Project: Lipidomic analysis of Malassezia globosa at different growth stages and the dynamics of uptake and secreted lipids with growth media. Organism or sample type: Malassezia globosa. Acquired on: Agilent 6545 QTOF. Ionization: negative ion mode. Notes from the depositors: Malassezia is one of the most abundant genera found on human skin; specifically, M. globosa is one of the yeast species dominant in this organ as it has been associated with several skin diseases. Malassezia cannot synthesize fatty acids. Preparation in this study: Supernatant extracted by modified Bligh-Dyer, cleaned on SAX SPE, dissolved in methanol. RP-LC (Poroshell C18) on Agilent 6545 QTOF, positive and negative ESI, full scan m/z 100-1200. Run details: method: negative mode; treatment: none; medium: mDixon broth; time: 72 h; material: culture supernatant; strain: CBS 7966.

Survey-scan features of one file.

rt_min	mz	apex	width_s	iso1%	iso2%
26.47	128.999	1.5e3	9	-	-
26.48	144.052	1.5e3	3	-	-
26.48	169.834	1.2e3	3	-	-
26.48	112.007	9.9e2	7	-	-
26.48	276.057	1.1e3	7	-	-
26.49	114.005	1.1e3	7	-	-
26.51	180.973	1.3e3	3	-	-
26.53	203.003	1.1e3	5	-	-
26.55	242.177	1.2e3	8	-	-
26.55	304.050	1.1e3	8	-	-
26.55	154.974	1.1e3	4	-	-
26.57	509.317	1.9e3	33	-	-
26.57	175.003	1.5e3	1	-	-
26.58	129.976	9.9e2	5	-	-
26.58	113.004	9.9e2	5	-	-
26.59	316.948	2.2e3	8	-	-
26.62	104.001	1.6e3	4	-	-
26.64	414.311	9.3e2	12	-	-
26.65	217.054	1.0e3	9	-	-
26.65	202.998	1.2e3	2	-	-
26.66	725.641	1.1e3	3	-	-
26.67	132.868	2.2e3	3	-	-
26.67	415.315	2.0e3	16	-	-
26.68	119.052	1.1e3	4	-	-
26.68	180.973	1.3e3	3	-	-
26.69	982.990	1.4e3	13	-	-
26.69	493.340	1.1e3	3	-	-
26.69	170.833	1.5e3	3	-	-
26.70	104.954	9.5e2	3	-	-
26.71	166.044	1.1e3	4	-	-
26.71	1175.778	1.1e3	19	-	-
26.72	730.621	1.7e3	23	-	-
26.73	452.922	1.3e3	17	-	-
26.73	177.002	1.3e3	5	-	-
26.74	454.292	1.6e3	7	-	-
26.75	567.379	1.1e3	7	-	-
26.77	144.052	1.5e3	12	-	-
26.79	157.015	1.1e3	7	-	-
26.80	416.327	1.3e3	3	-	-
26.80	255.233	1.1e3	6	-	-
26.80	429.268	1.3e3	11	33	-
26.80	232.012	1.0e3	3	-	-
26.81	444.322	1.3e3	13	-	-
26.81	416.324	1.4e3	9	-	-
26.81	502.365	9.2e2	4	-	-
26.82	457.300	1.9e3	10	-	-
26.82	175.003	1.4e3	2	-	-
26.82	520.910	1.3e3	9	-	-
26.82	471.334	1.2e3	9	-	-
26.82	762.603	1.1e3	12	-	-
26.82	488.365	9.8e2	5	-	-
26.83	471.382	2.2e3	27	-	-
26.83	461.329	1.7e3	8	37	34
26.83	414.311	1.5e3	6	-	-
26.83	460.334	1.2e3	6	-	-
26.83	501.362	2.1e3	7	-	-
26.83	413.310	1.3e3	4	-	-
26.84	500.365	1.1e3	5	-	-
26.84	657.395	1.1e3	4	66	-
26.85	399.312	1.2e3	20	-	-
26.87	1176.783	9.9e2	16	-	-
26.88	446.319	2.2e3	8	-	-
26.88	474.315	1.7e3	18	39	-
26.88	472.316	1.9e3	12	-	-
26.89	415.311	2.4e3	7	-	-
26.90	529.320	1.0e3	4	-	-
26.90	337.206	1.7e3	16	-	-
26.90	116.921	1.2e3	9	-	-
26.90	146.012	1.0e3	1	-	-
26.90	490.321	1.0e3	2	-	-
26.90	335.013	9.3e2	17	-	-
26.90	503.318	9.2e2	5	-	-
26.91	136.892	9.2e2	4	-	-
26.91	500.311	1.3e3	3	-	-
26.93	559.314	1.5e3	5	-	-
26.93	416.327	1.3e3	2	-	-
26.93	265.148	1.0e3	13	-	-
26.93	768.625	1.0e3	2	-	-
26.94	447.314	2.4e3	19	37	-
26.94	756.628	2.2e3	10	-	-
26.94	501.307	1.7e3	8	-	-
26.94	381.233	1.1e3	11	-	-
26.94	747.618	1.1e3	10	-	-
26.95	158.975	1.2e3	3	-	-
26.95	134.894	1.8e3	18	-	-
26.95	769.622	1.7e3	11	-	-
26.96	543.317	1.1e3	7	-	-
26.97	190.020	9.8e2	3	-	-
26.98	428.307	1.8e3	4	-	-
26.99	824.633	1.1e3	11	-	-
26.99	191.015	9.9e2	12	-	-
26.99	416.326	1.7e3	5	-	-
26.99	102.005	1.2e3	14	-	-
27.00	463.317	1.2e3	7	-	-
27.00	825.630	1.8e3	15	-	-
27.00	139.007	1.6e3	8	-	-
27.01	161.005	9.3e2	4	-	-
27.01	471.333	9.9e2	9	-	-
27.02	558.314	1.2e3	9	-	-
27.02	826.632	1.1e3	9	-	-
